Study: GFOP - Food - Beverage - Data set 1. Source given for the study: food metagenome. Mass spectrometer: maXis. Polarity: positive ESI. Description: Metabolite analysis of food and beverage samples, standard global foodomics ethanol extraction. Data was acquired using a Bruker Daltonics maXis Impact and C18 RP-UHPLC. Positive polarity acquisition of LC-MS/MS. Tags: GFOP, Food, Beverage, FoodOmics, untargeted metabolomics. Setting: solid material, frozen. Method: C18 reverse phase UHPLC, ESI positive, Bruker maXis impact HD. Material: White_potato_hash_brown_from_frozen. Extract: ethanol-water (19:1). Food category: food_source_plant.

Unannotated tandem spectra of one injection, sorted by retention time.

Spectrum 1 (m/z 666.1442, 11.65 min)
mz:117.0948; intensity:46 | mz:157.1062; intensity:52 | mz:233.1752; intensity:46 | mz:380.2447; intensity:44 | mz:409.2769; intensity:58 | mz:409.7770; intensity:80 | mz:438.2986; intensity:79 | mz:438.7919; intensity:48 | mz:447.3011; intensity:100 | mz:467.8137; intensity:45 | mz:496.3387; intensity:50 | mz:505.3424; intensity:81 | mz:563.3871; intensity:44 | mz:621.4280; intensity:91

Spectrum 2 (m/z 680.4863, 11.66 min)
mz:115.0766; intensity:38 | mz:431.2792; intensity:45 | mz:447.3105; intensity:51 | mz:460.3121; intensity:37 | mz:489.3301; intensity:50 | mz:496.3351; intensity:46 | mz:554.3797; intensity:40 | mz:563.3799; intensity:44 | mz:613.4860; intensity:100 | mz:614.4890; intensity:50 | mz:665.4473; intensity:37 | mz:677.4458; intensity:60 | mz:677.5375; intensity:95 | mz:678.5365; intensity:86

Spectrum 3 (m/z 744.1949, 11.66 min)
mz:380.2494; intensity:74 | mz:409.2748; intensity:61 | mz:467.3362; intensity:63 | mz:505.3365; intensity:63 | mz:555.3645; intensity:71 | mz:600.5074; intensity:73 | mz:679.4699; intensity:65 | mz:740.5507; intensity:69 | mz:741.5724; intensity:100

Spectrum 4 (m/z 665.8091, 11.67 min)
mz:175.1334; intensity:56 | mz:351.2311; intensity:62 | mz:380.2525; intensity:75 | mz:389.2573; intensity:51 | mz:409.2730; intensity:83 | mz:409.7735; intensity:57 | mz:438.2979; intensity:49 | mz:447.3023; intensity:95 | mz:467.3200; intensity:81 | mz:496.3348; intensity:59 | mz:505.3415; intensity:62 | mz:525.3568; intensity:80 | mz:563.3820; intensity:70 | mz:621.4263; intensity:100

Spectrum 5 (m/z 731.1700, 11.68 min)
mz:186.1230; intensity:2 | mz:417.2732; intensity:3 | mz:447.2977; intensity:3 | mz:475.3184; intensity:2 | mz:533.3539; intensity:3 | mz:679.4546; intensity:3 | mz:695.4656; intensity:3 | mz:727.9916; intensity:5 | mz:729.0153; intensity:3 | mz:731.1725; intensity:100

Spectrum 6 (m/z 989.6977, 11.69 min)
mz:117.0915; intensity:4 | mz:175.1325; intensity:4 | mz:186.1248; intensity:6 | mz:447.2965; intensity:5 | mz:475.2945; intensity:3 | mz:563.3794; intensity:4 | mz:621.4152; intensity:4 | mz:679.4683; intensity:4 | mz:737.5067; intensity:3 | mz:765.5016; intensity:4 | mz:795.5593; intensity:3 | mz:853.6002; intensity:5 | mz:987.2278; intensity:4 | mz:989.6955; intensity:100

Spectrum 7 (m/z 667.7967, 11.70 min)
mz:117.0925; intensity:2 | mz:313.2030; intensity:2 | mz:351.2308; intensity:2 | mz:380.2536; intensity:2 | mz:389.2560; intensity:4 | mz:409.2734; intensity:3 | mz:438.2921; intensity:4 | mz:447.2984; intensity:4 | mz:467.3199; intensity:3 | mz:467.8187; intensity:3 | mz:525.3529; intensity:2 | mz:563.3900; intensity:2 | mz:621.4303; intensity:3 | mz:667.7979; intensity:100

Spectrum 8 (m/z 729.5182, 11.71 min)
mz:175.1342; intensity:73 | mz:388.2503; intensity:69 | mz:417.2687; intensity:89 | mz:424.2834; intensity:58 | mz:438.2957; intensity:69 | mz:447.3016; intensity:57 | mz:475.3129; intensity:71 | mz:562.3766; intensity:57 | mz:563.3840; intensity:67 | mz:679.4698; intensity:63 | mz:685.4394; intensity:100 | mz:727.4809; intensity:74 | mz:727.5568; intensity:82 | mz:727.9839; intensity:83

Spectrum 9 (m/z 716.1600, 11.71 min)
mz:361.2246; intensity:4 | mz:395.2543; intensity:4 | mz:424.2751; intensity:5 | mz:438.3020; intensity:3 | mz:453.2975; intensity:4 | mz:505.3447; intensity:4 | mz:713.5523; intensity:5 | mz:714.5386; intensity:3 | mz:716.1605; intensity:100

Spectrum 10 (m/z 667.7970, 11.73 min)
mz:313.2018; intensity:2 | mz:380.2489; intensity:3 | mz:389.2527; intensity:2 | mz:409.2738; intensity:4 | mz:438.2924; intensity:2 | mz:447.2962; intensity:4 | mz:467.3180; intensity:3 | mz:467.8205; intensity:1 | mz:496.3347; intensity:3 | mz:505.3398; intensity:2 | mz:554.3741; intensity:3 | mz:563.3828; intensity:3 | mz:621.4296; intensity:2 | mz:667.7968; intensity:100

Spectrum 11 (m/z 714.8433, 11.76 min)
mz:351.2259; intensity:67 | mz:389.2628; intensity:60 | mz:424.2766; intensity:56 | mz:447.3157; intensity:61 | mz:505.3495; intensity:56 | mz:511.3552; intensity:63 | mz:511.8476; intensity:66 | mz:540.3663; intensity:64 | mz:563.3828; intensity:85 | mz:593.3951; intensity:56 | mz:621.4357; intensity:92 | mz:665.4575; intensity:56 | mz:709.4703; intensity:82 | mz:711.4492; intensity:100

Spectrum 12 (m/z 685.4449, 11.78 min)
mz:685.4451; intensity:100

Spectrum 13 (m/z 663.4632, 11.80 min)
mz:383.1460; intensity:3 | mz:438.2964; intensity:2 | mz:439.2094; intensity:27 | mz:440.2165; intensity:8 | mz:495.2735; intensity:100 | mz:496.2760; intensity:32 | mz:497.2800; intensity:6 | mz:551.3359; intensity:86 | mz:552.3386; intensity:28 | mz:553.3470; intensity:5 | mz:607.3998; intensity:57 | mz:608.4027; intensity:26 | mz:609.4039; intensity:4 | mz:663.4612; intensity:22

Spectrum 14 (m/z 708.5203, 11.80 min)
mz:439.2156; intensity:9 | mz:495.2740; intensity:66 | mz:496.2760; intensity:19 | mz:551.3368; intensity:90 | mz:552.3403; intensity:35 | mz:553.3456; intensity:7 | mz:607.4011; intensity:100 | mz:608.4029; intensity:41 | mz:609.4020; intensity:8 | mz:663.3476; intensity:2 | mz:663.4632; intensity:88 | mz:664.4673; intensity:40 | mz:665.4682; intensity:12 | mz:708.5190; intensity:3

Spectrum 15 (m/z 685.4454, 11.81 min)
mz:553.3442; intensity:1 | mz:609.4064; intensity:1 | mz:685.4455; intensity:100

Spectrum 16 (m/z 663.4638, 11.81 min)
mz:383.1465; intensity:7 | mz:409.2773; intensity:2 | mz:439.2097; intensity:30 | mz:440.2120; intensity:8 | mz:495.2739; intensity:100 | mz:496.2778; intensity:37 | mz:497.2793; intensity:5 | mz:551.3375; intensity:72 | mz:552.3389; intensity:27 | mz:553.3423; intensity:5 | mz:607.3999; intensity:45 | mz:608.4034; intensity:22 | mz:609.4050; intensity:4 | mz:663.4647; intensity:21

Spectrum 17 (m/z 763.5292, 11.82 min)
mz:59.0642; intensity:2 | mz:101.0723; intensity:100 | mz:102.0758; intensity:6

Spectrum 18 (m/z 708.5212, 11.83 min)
mz:439.2108; intensity:4 | mz:440.2140; intensity:4 | mz:495.2736; intensity:71 | mz:496.2747; intensity:18 | mz:551.3352; intensity:100 | mz:552.3414; intensity:29 | mz:553.3534; intensity:7 | mz:607.3989; intensity:88 | mz:608.4047; intensity:37 | mz:609.4073; intensity:9 | mz:663.4641; intensity:82 | mz:664.4640; intensity:40 | mz:665.4711; intensity:10 | mz:708.5226; intensity:4

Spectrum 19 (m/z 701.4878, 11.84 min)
mz:402.2590; intensity:3 | mz:431.2836; intensity:4 | mz:433.2845; intensity:5 | mz:467.3121; intensity:3 | mz:496.3325; intensity:4 | mz:518.3463; intensity:4 | mz:525.3563; intensity:3 | mz:665.4558; intensity:3 | mz:698.4577; intensity:6 | mz:699.4745; intensity:3 | mz:699.5257; intensity:5 | mz:701.4855; intensity:100

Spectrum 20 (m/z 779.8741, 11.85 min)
mz:157.1223; intensity:3 | mz:158.0931; intensity:3 | mz:175.1343; intensity:4 | mz:403.2523; intensity:3 | mz:461.2902; intensity:3 | mz:497.3053; intensity:3 | mz:505.3443; intensity:3 | mz:621.4172; intensity:4 | mz:663.4532; intensity:3 | mz:664.4581; intensity:4 | mz:777.5760; intensity:12 | mz:779.8699; intensity:100

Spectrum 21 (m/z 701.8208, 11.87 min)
mz:431.2842; intensity:2 | mz:438.8038; intensity:2 | mz:447.2977; intensity:5 | mz:491.3219; intensity:3 | mz:607.4037; intensity:2 | mz:698.4708; intensity:2 | mz:698.9589; intensity:3 | mz:699.4875; intensity:2 | mz:701.8228; intensity:100

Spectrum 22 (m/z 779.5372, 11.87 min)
mz:184.0750; intensity:6 | mz:461.2936; intensity:6 | mz:606.4022; intensity:5 | mz:607.4181; intensity:5 | mz:777.5617; intensity:14 | mz:779.5347; intensity:100

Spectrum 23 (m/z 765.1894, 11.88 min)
mz:101.0716; intensity:6 | mz:302.7057; intensity:3 | mz:389.2539; intensity:3 | mz:438.2933; intensity:3 | mz:765.1957; intensity:100

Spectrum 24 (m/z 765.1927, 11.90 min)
mz:101.0735; intensity:6 | mz:352.2159; intensity:3 | mz:439.2842; intensity:5 | mz:467.8168; intensity:4 | mz:763.5229; intensity:5 | mz:765.1954; intensity:100

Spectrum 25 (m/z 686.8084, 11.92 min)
mz:117.0939; intensity:3 | mz:186.1276; intensity:2 | mz:322.2073; intensity:2 | mz:389.2545; intensity:3 | mz:447.2963; intensity:5 | mz:467.3173; intensity:3 | mz:467.8246; intensity:3 | mz:496.3394; intensity:3 | mz:496.8449; intensity:2 | mz:525.3555; intensity:2 | mz:670.7979; intensity:2 | mz:671.1270; intensity:2 | mz:679.4747; intensity:3 | mz:686.8079; intensity:100

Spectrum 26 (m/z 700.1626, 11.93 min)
mz:375.2435; intensity:61 | mz:409.2736; intensity:76 | mz:409.7812; intensity:65 | mz:433.2804; intensity:90 | mz:438.2950; intensity:63 | mz:467.3144; intensity:59 | mz:679.4525; intensity:100

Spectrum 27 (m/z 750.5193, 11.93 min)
mz:115.0786; intensity:4 | mz:380.2501; intensity:5 | mz:469.2878; intensity:4 | mz:750.5198; intensity:100

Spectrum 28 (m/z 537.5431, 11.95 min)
mz:281.2989; intensity:13 | mz:282.2244; intensity:2 | mz:282.2830; intensity:100 | mz:283.2878; intensity:19 | mz:284.2925; intensity:2 | mz:299.3102; intensity:23 | mz:300.3148; intensity:5 | mz:537.5394; intensity:4

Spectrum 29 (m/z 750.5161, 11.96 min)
mz:389.2488; intensity:3 | mz:409.7974; intensity:3 | mz:615.5082; intensity:3 | mz:750.5206; intensity:100

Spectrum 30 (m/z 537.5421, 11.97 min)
mz:281.2989; intensity:13 | mz:282.2831; intensity:100 | mz:283.2870; intensity:20 | mz:299.3093; intensity:18 | mz:300.3113; intensity:5 | mz:537.5414; intensity:2

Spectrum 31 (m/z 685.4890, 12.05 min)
mz:313.2007; intensity:90 | mz:409.2905; intensity:91 | mz:682.5139; intensity:100

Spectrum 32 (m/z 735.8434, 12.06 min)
mz:395.2528; intensity:5 | mz:735.8412; intensity:100

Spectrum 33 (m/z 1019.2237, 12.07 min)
mz:679.4727; intensity:6 | mz:737.5073; intensity:6 | mz:795.5615; intensity:5 | mz:1017.6798; intensity:5 | mz:1019.2208; intensity:100

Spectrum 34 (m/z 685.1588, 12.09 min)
mz:380.7593; intensity:78 | mz:525.3615; intensity:100 | mz:683.4356; intensity:82

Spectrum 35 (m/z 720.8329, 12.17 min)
mz:720.8276; intensity:78 | mz:721.1666; intensity:100

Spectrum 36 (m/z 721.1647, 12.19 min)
mz:720.8290; intensity:85 | mz:721.1673; intensity:100 | mz:721.5020; intensity:77

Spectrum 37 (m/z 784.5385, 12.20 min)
mz:184.0822; intensity:5 | mz:781.6025; intensity:13 | mz:782.6030; intensity:8 | mz:784.5384; intensity:100

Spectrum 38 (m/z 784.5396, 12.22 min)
mz:410.2639; intensity:4 | mz:780.5906; intensity:7 | mz:781.5912; intensity:12 | mz:782.6027; intensity:9 | mz:784.5388; intensity:100

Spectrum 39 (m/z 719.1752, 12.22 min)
mz:342.2232; intensity:100 | mz:460.3048; intensity:91

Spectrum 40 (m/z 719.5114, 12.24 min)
mz:438.2970; intensity:100 | mz:438.7926; intensity:92 | mz:491.3347; intensity:91

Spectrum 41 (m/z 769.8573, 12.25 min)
mz:477.3685; intensity:6 | mz:769.8629; intensity:100

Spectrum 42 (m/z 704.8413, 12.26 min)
mz:380.2510; intensity:46 | mz:389.2578; intensity:48 | mz:438.2884; intensity:100 | mz:467.3153; intensity:93 | mz:554.3730; intensity:69

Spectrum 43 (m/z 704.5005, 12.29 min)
mz:380.2496; intensity:69 | mz:389.2556; intensity:100 | mz:409.2709; intensity:59 | mz:438.2887; intensity:83 | mz:438.7968; intensity:55 | mz:447.2936; intensity:84 | mz:467.3157; intensity:51 | mz:505.3529; intensity:57 | mz:525.3694; intensity:57

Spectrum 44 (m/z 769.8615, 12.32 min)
mz:475.3102; intensity:4 | mz:769.8620; intensity:100

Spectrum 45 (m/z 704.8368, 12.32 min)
mz:233.1799; intensity:40 | mz:313.1988; intensity:39 | mz:380.2520; intensity:100 | mz:389.2532; intensity:48 | mz:409.2758; intensity:40 | mz:438.2956; intensity:90 | mz:438.7878; intensity:42 | mz:447.2991; intensity:52 | mz:467.3101; intensity:67 | mz:496.3278; intensity:42 | mz:505.3320; intensity:71 | mz:554.3761; intensity:57 | mz:563.3775; intensity:46 | mz:621.4238; intensity:36

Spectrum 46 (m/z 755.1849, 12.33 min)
mz:706.1454; intensity:7 | mz:706.4894; intensity:6 | mz:755.1865; intensity:100

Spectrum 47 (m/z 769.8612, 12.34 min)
mz:388.2467; intensity:4 | mz:417.2689; intensity:5 | mz:620.4000; intensity:4 | mz:767.5810; intensity:5 | mz:769.8627; intensity:100

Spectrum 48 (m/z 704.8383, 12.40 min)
mz:117.0940; intensity:62 | mz:157.1046; intensity:50 | mz:380.2459; intensity:43 | mz:409.2725; intensity:70 | mz:438.2955; intensity:74 | mz:467.3125; intensity:100 | mz:467.8128; intensity:86 | mz:496.8326; intensity:55 | mz:525.3491; intensity:76 | mz:554.3770; intensity:68 | mz:563.3799; intensity:46

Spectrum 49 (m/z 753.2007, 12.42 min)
mz:395.2597; intensity:92 | mz:438.2915; intensity:98 | mz:511.3389; intensity:100 | mz:569.3699; intensity:83

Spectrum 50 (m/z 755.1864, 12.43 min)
mz:409.2718; intensity:5 | mz:706.4876; intensity:4 | mz:753.5631; intensity:7 | mz:755.1867; intensity:100

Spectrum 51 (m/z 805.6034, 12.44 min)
mz:207.1033; intensity:5 | mz:525.3578; intensity:11 | mz:526.3601; intensity:4 | mz:803.5496; intensity:18 | mz:803.8829; intensity:26 | mz:805.6005; intensity:100

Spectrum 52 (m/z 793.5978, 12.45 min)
mz:195.1009; intensity:9 | mz:491.3622; intensity:4 | mz:492.3842; intensity:4 | mz:513.3566; intensity:15 | mz:514.3635; intensity:5 | mz:515.3606; intensity:3 | mz:600.5150; intensity:3 | mz:621.4928; intensity:3 | mz:769.8607; intensity:2 | mz:793.6013; intensity:100

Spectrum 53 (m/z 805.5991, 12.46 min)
mz:525.3563; intensity:9 | mz:803.5455; intensity:39 | mz:803.8870; intensity:37 | mz:805.6038; intensity:100

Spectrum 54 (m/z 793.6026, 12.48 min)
mz:195.1041; intensity:7 | mz:491.3760; intensity:8 | mz:513.3582; intensity:19 | mz:514.3606; intensity:5 | mz:515.3649; intensity:3 | mz:599.5134; intensity:4 | mz:600.5049; intensity:2 | mz:621.4870; intensity:5 | mz:740.5125; intensity:3 | mz:789.8773; intensity:2 | mz:793.6029; intensity:100

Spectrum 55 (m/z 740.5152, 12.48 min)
mz:740.1754; intensity:69 | mz:740.5117; intensity:100 | mz:740.6935; intensity:5 | mz:740.8474; intensity:82

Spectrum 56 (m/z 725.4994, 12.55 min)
mz:679.4637; intensity:9 | mz:725.5009; intensity:100

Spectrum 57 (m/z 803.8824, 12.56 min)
mz:209.1156; intensity:6 | mz:800.6201; intensity:7 | mz:801.6057; intensity:8 | mz:803.8832; intensity:100

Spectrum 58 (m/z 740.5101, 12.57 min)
mz:117.0911; intensity:3 | mz:233.1788; intensity:2 | mz:409.2737; intensity:3 | mz:438.2916; intensity:3 | mz:736.9935; intensity:2 | mz:740.5102; intensity:100

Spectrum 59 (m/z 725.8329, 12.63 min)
mz:342.2159; intensity:4 | mz:389.2524; intensity:5 | mz:409.2653; intensity:4 | mz:438.2910; intensity:7 | mz:447.2985; intensity:4 | mz:525.3522; intensity:4 | mz:679.4675; intensity:5 | mz:725.8334; intensity:100

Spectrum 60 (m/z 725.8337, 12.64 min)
mz:351.7214; intensity:5 | mz:380.2505; intensity:4 | mz:438.2867; intensity:4 | mz:467.3148; intensity:5 | mz:725.8360; intensity:100
